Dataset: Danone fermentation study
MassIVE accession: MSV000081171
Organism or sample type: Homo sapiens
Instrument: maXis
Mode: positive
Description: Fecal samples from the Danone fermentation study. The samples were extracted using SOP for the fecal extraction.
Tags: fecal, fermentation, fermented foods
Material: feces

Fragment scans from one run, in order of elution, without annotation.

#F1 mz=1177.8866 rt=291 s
339.2681|5
357.2791|100
358.2822|23
375.2892|30
376.2923|7
749.5706|20
750.5753|10
785.5927|10
786.5974|4

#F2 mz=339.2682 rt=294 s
145.0295|7
147.0419|9
149.1355|5
177.0538|11
199.1458|4
255.1034|5
321.2552|11
337.1043|100
337.2524|8
339.2687|30

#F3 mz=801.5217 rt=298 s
355.2628|5
373.2725|6
391.2835|10
408.3087|4
411.2504|100
412.2534|26
413.2654|56
414.2689|13
799.5112|4
801.5263|6

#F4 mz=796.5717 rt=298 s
309.2571|6
325.2522|14
353.2473|6
355.2624|7
371.2573|34
372.2615|10
373.2727|10
389.2684|23
390.2706|8
391.2836|16
392.2858|4
406.2948|35
407.2982|10
408.3084|7
411.2502|100
412.2538|20
413.2654|18
603.3801|4

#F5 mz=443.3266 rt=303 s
411.2882|3
425.3161|56
426.3199|19
443.3261|100

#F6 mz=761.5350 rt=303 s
147.1163|8
213.1614|8
279.2313|6
297.2434|7
307.2457|8
309.2590|10
325.2517|45
326.2539|12
353.2473|21
355.2630|40
371.2577|100
372.2610|13
373.2736|35
374.2746|11
389.2683|80
390.2731|26
391.2866|13
449.3334|6

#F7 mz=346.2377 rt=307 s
97.1031|2
98.9853|3
107.0519|2
123.0421|43
131.0478|3
133.0682|2
145.0648|3
149.0594|4
157.0654|3
163.0758|3
164.0785|3
171.0794|3
175.0726|3
199.1541|3
231.1363|3
247.0805|3
273.1473|4
346.2392|100

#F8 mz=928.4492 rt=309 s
294.1127|5
323.1157|10
336.1238|9
338.1378|100
339.1434|17
340.1428|5
928.4439|11

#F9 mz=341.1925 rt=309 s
95.0840|19
105.0346|8
119.0857|8
121.0988|6
147.1147|5
155.0793|8
162.9456|7
163.0734|53
255.2093|7
269.1378|7
282.9302|6
295.2012|6
301.2182|8
339.1176|8
339.1495|6
339.2443|8
339.2679|10
341.1933|100

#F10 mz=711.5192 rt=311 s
147.1171|8
161.1300|4
163.1473|5
175.1432|7
189.1629|6
229.1960|5
255.2103|10
273.2217|19
301.2147|17
319.2271|75
320.2292|14
335.2145|6
355.2616|9
357.2787|100
358.2825|38
373.2739|9
375.2899|14
376.2929|6

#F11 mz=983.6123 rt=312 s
506.3265|33
507.3262|10
548.3354|7
566.3475|90
567.3527|35
568.3560|8
595.3493|7
631.4156|5
673.4181|7
691.4324|100
692.4352|48
693.4398|11
983.6073|6

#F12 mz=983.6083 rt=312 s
180.1037|4
506.3267|25
507.3319|11
548.3400|9
566.3463|100
567.3523|27
568.3552|8
595.3446|5
631.4120|6
673.4263|7
691.4305|88
692.4346|41
693.4306|11

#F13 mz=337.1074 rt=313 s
292.0959|2
319.2437|2
321.0983|2
335.2184|45
337.1029|100

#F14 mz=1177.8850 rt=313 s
339.2689|6
357.2786|100
358.2820|25
375.2884|14
785.5928|54
786.5967|28
787.6016|7

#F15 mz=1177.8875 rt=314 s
215.1788|4
339.2681|10
357.2791|100
358.2823|41
359.2853|5
375.2893|20
376.2924|5
785.5941|44
786.5971|29
787.6005|9

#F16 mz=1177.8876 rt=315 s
215.1788|5
339.2679|10
357.2789|100
358.2820|41
359.2850|5
375.2892|19
376.2929|5
785.5941|44
786.5974|28
787.6013|8

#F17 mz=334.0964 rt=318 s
105.0328|8
149.0590|100
150.0623|14
334.0957|6

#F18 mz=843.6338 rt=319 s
213.1641|5
241.1955|4
289.2174|4
357.2780|16
358.2823|4
395.2929|7
397.3111|100
398.3135|31
399.3161|5
413.3052|22
414.3112|5
415.3205|81
416.3236|27
417.3281|4
433.3298|6
843.6299|13

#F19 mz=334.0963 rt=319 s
105.0323|8
149.0590|100
150.0627|14
334.0958|7

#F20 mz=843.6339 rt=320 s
213.1631|6
227.1822|4
357.2781|14
395.2962|7
397.3095|100
398.3129|27
399.3156|5
413.3061|14
414.3083|6
415.3202|77
416.3230|25
843.6327|10

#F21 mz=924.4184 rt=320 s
321.0994|8
336.1229|100
337.1258|21
922.0097|19

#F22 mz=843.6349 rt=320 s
213.1643|5
357.2794|12
397.3104|100
398.3131|27
413.3055|12
415.3209|79
416.3246|23
417.3260|4
433.3317|4
843.6319|10

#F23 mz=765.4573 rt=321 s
149.0592|100
150.0623|8
315.1226|14
397.3096|20
398.3148|4
415.3204|15

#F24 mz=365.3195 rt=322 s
93.0709|10
95.0860|10
107.0810|12
121.0989|16
137.1377|9
143.0825|12
149.0541|19
163.0719|8
187.1457|17
211.1440|8
229.1937|11
254.1953|11
255.0560|8
255.1923|11
341.0845|9
348.2660|11
355.1976|14
365.3223|100

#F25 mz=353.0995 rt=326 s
233.0774|100
234.0786|11
261.2209|9
353.1015|70

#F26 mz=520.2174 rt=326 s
105.0320|6
149.0590|100
150.0624|10
184.0730|53
193.0850|12
293.1009|24
294.1031|4
337.1274|9

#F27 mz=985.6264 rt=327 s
180.1016|13
373.2275|15
532.3461|10
550.3510|37
551.3560|13
568.3633|100
569.3672|37
570.3604|7
595.3484|7
657.4260|5
671.4778|17
672.4788|7
675.4354|25
676.4373|10
693.4465|96
694.4518|47
695.4487|9
985.6278|7

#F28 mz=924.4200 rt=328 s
320.0926|5
321.0983|8
336.1230|100
337.1264|20
922.0110|29

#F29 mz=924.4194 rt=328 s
321.0987|6
336.1229|100
337.1266|21
922.0118|42

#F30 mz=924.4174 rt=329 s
321.0998|9
336.1230|100
337.1263|22
677.9770|4
789.9893|5
922.0101|73

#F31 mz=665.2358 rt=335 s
337.1039|83
338.1083|15
338.3053|9
351.1203|100
352.1252|18

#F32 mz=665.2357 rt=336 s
337.1050|89
338.1081|18
351.1205|100
352.1251|23
663.4354|4

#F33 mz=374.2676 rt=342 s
81.0336|2
81.0694|1
95.0838|1
123.0429|25
124.0445|1
131.0471|1
149.0592|4
163.0755|6
301.1770|3
302.1909|1
355.2594|3
357.2799|2
374.2693|100

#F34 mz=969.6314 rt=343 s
180.1019|17
321.0947|6
336.1228|19
470.2618|6
493.3462|6
534.3530|7
548.3358|7
552.3674|100
553.3735|35
554.3683|7
595.3503|18
596.3549|7
659.4359|6
677.4498|99
678.4553|59
679.4464|12
965.5880|10
969.6257|11

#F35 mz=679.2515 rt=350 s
337.1045|100
338.1076|18
365.1357|60
366.1403|14

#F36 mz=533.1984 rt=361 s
105.0317|10
163.0742|16
215.0228|6
301.1106|6
362.1281|100
363.1308|13
399.1119|7
503.1397|12
504.1420|6
521.1494|8

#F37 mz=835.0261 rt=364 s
85.0999|6
87.0417|11
89.0584|20
133.0853|45
144.0779|7
166.0890|7
175.0951|6
177.1131|24
221.1364|7
247.2039|20
291.2327|19
365.1326|17
407.2034|7
794.4497|6
827.0149|7
832.5486|52
833.0501|51
835.0238|100

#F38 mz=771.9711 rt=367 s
87.0418|5
89.0589|13
133.0836|14
177.1118|11
221.1349|7
247.2046|7
265.1634|5
291.2309|7
359.2948|5
399.2868|8
407.2048|5
495.2543|5
760.9748|6
768.4548|5
768.9849|68
769.4875|75
769.9882|34
771.9656|100

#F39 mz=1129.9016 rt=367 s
195.1376|5
249.1846|4
323.2729|5
341.2834|11
359.2939|100
360.2975|26
735.5922|9
736.5947|4
753.6026|38
754.6058|21
755.6095|6

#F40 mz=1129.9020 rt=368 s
195.1375|5
249.1846|4
323.2734|5
341.2832|11
359.2941|100
360.2973|26
735.5916|8
736.5957|4
753.6027|32
754.6057|18
755.6091|5

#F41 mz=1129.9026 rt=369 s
195.1380|4
323.2729|4
341.2834|10
359.2942|100
360.2975|25
735.5922|10
736.5956|5
753.6033|45
754.6065|24
755.6099|6

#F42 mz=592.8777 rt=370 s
89.0581|50
121.0634|19
133.0848|62
165.0901|16
177.1120|30
199.1251|15
221.1369|21
247.2042|24
291.2321|27
299.1386|14
521.2926|12
581.8904|13
582.3923|18
584.3682|31
584.8682|25
590.3985|17
590.9002|22
592.8787|100

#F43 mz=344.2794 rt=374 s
76.0372|18
105.0341|12
121.0986|8
163.0750|100
164.0794|11
279.2314|8
326.2700|34
327.2694|4
344.2810|14

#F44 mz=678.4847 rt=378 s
87.0428|12
89.0592|21
103.0344|6
133.0865|15
135.0770|6
243.1177|6
247.2003|10
291.2289|11
337.1060|49
338.1084|7
363.2546|8
365.1369|100
366.1391|22
379.1549|26
661.4017|6
661.4597|8
675.3829|8
678.4772|48

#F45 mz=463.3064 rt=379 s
81.0303|3
133.0846|6
151.0752|5
165.0896|25
166.0947|21
203.1018|3
207.1439|3
221.1526|3
286.2157|3
333.8376|3
351.2032|3
417.3009|3
427.3119|4
443.3472|3
451.2047|3
461.2859|4
461.3646|3
463.3045|100

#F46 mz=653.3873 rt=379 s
89.0575|6
115.0385|5
309.1010|7
337.1048|100
338.1040|14
595.3824|5
650.4506|6
651.4149|5
651.4528|5
653.3885|66

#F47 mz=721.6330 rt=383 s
135.1142|4
147.1158|8
149.1309|6
203.1797|7
215.1809|5
243.2039|4
247.2440|4
265.2513|12
283.2622|74
284.2655|10
367.3345|21
368.3395|6
383.3333|9
385.3457|100
386.3486|33
403.3568|11
421.3629|5
423.1988|25

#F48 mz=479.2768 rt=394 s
89.0591|10
133.0839|11
136.9993|48
163.0137|7
191.0099|24
193.0612|21
200.9953|12
219.0048|100
220.0069|8
237.0152|14
275.0680|17
283.1769|8
293.0800|17
349.1418|40
405.2050|32
423.2157|29
465.3790|45
479.2784|73

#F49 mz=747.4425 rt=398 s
357.2780|4
389.1711|7
445.2328|100
446.2357|24

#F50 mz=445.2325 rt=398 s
179.0676|7
259.0343|6
315.0966|8
333.1089|5
389.1701|11
443.3345|60
445.2329|100

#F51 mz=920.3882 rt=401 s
320.0916|5
321.0977|8
336.1226|100
337.1262|22

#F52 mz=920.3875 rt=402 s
320.0916|4
321.0989|8
336.1228|100
337.1260|20

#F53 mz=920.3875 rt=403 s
320.0918|5
321.0993|8
336.1232|100
337.1265|19

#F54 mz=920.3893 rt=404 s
320.0920|5
321.0990|8
336.1228|100
337.1259|19

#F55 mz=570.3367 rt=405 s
85.0825|7
89.0402|22
127.1250|2
133.0574|24
177.0751|11
183.1724|3
221.0934|3
265.1073|2
271.2057|3
315.2206|6
371.1469|9
444.2561|4
553.3137|48
554.3166|16
555.3173|4
570.3390|100

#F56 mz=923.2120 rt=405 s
320.0229|5
321.0305|8
336.0519|100
337.0544|20

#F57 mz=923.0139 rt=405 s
320.9616|6
335.9803|100
336.9828|21

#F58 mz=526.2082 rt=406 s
89.0210|42
133.0285|43
177.0367|13
183.1320|7
221.0457|5
271.1458|6
315.1531|6
327.0632|23
509.1889|100
510.1909|30
511.1906|6
526.2083|93

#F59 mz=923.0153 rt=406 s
320.9627|6
335.9801|100
336.9831|21

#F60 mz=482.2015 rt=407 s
89.0209|38
90.0238|4
99.0731|5
133.0287|29
177.0356|9
271.1472|6
283.0546|37
284.0600|6
465.1822|100
466.1878|28
467.1860|5
482.2004|53

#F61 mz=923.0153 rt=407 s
320.9632|7
335.9802|100
336.9832|21

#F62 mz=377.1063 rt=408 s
85.0643|7
89.0210|28
90.0254|2
99.0720|5
107.0251|4
113.0806|3
127.0948|2
133.0292|19
148.9967|3
151.0292|2
177.0355|6
183.1308|3
184.1352|2
195.0387|49
196.0404|3
375.0952|3
377.1053|100

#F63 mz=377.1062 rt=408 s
83.0465|4
85.0635|7
87.0065|5
89.0201|52
99.0727|10
113.0839|4
127.0947|4
133.0293|32
134.0306|3
151.0316|6
177.0376|12
183.1413|5
195.0119|4
195.0389|64
196.0478|7
227.1453|3
375.1083|6
377.1060|100

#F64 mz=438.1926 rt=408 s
89.0208|24
95.0406|4
133.0298|17
177.0346|8
195.0419|4
239.0483|39
240.0463|6
271.1475|5
421.1725|100
422.1780|18
423.1815|7
438.1950|15

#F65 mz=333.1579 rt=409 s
83.0480|5
85.0616|11
89.0210|64
95.0432|7
113.0823|6
133.0290|32
148.9637|5
148.9953|100
149.9954|9
150.9998|5
151.0313|79
153.0361|5
184.9314|5
291.9725|5
305.9454|6
314.9940|5
317.7822|6
333.1531|14

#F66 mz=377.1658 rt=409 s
85.0644|4
89.0195|50
107.0235|5
133.0286|38
148.9958|6
151.0304|6
177.0370|11
183.1367|6
195.0395|100
357.1386|5
377.1648|47

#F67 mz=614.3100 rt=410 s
89.0389|5
133.0576|4
201.1225|4
245.0617|13
339.1937|5
355.1884|6
357.2026|100
358.2086|28
359.2082|6
375.2090|6
561.2751|6
579.2806|6
597.2968|6
614.3138|12

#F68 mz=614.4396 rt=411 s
133.0840|6
245.1154|9
339.2672|4
357.2795|100
358.2820|27
359.2795|6
375.2857|6
561.3952|5
597.4064|7
597.4581|7

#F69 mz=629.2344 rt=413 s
89.0579|5
95.0878|3
103.0378|3
133.0877|3
161.1301|2
163.0805|2
261.1077|16
287.0873|2
325.1938|3
336.1230|4
337.1133|2
409.1252|21
410.1292|5
507.2017|8
508.2000|3
608.7002|2
627.4087|5
629.2350|100

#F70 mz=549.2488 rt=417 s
337.1053|5
391.1979|4
405.2056|7
406.2094|5
419.2139|4
420.2309|6
421.2350|9
433.2017|12
447.2092|3
448.2343|3
461.2043|4
493.2558|5
521.2496|11
522.2619|7
523.2563|3
546.4042|8
547.3546|4
549.2501|100

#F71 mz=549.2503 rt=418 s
337.1037|17
355.2139|3
405.2085|6
419.2025|4
421.2423|9
422.2285|4
433.2296|6
446.2134|4
461.2057|8
464.2096|4
475.2155|5
493.2454|3
494.2587|7
521.2605|13
546.3625|4
546.4102|34
547.4085|15
549.2493|100

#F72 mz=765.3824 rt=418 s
337.1023|30
338.1083|4
451.2646|100
452.2706|24

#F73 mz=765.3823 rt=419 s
337.1086|33
338.1058|6
451.2666|100
452.2699|16
453.2745|8
763.4960|5

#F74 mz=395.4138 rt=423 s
81.0782|12
83.0925|5
91.0640|4
95.0956|5
105.0808|5
123.1300|4
129.0830|4
131.1001|11
133.1161|12
145.1185|19
147.1352|10
159.1347|13
161.1488|6
173.1541|5
199.1698|5
255.2405|6
275.3083|4
395.4151|100
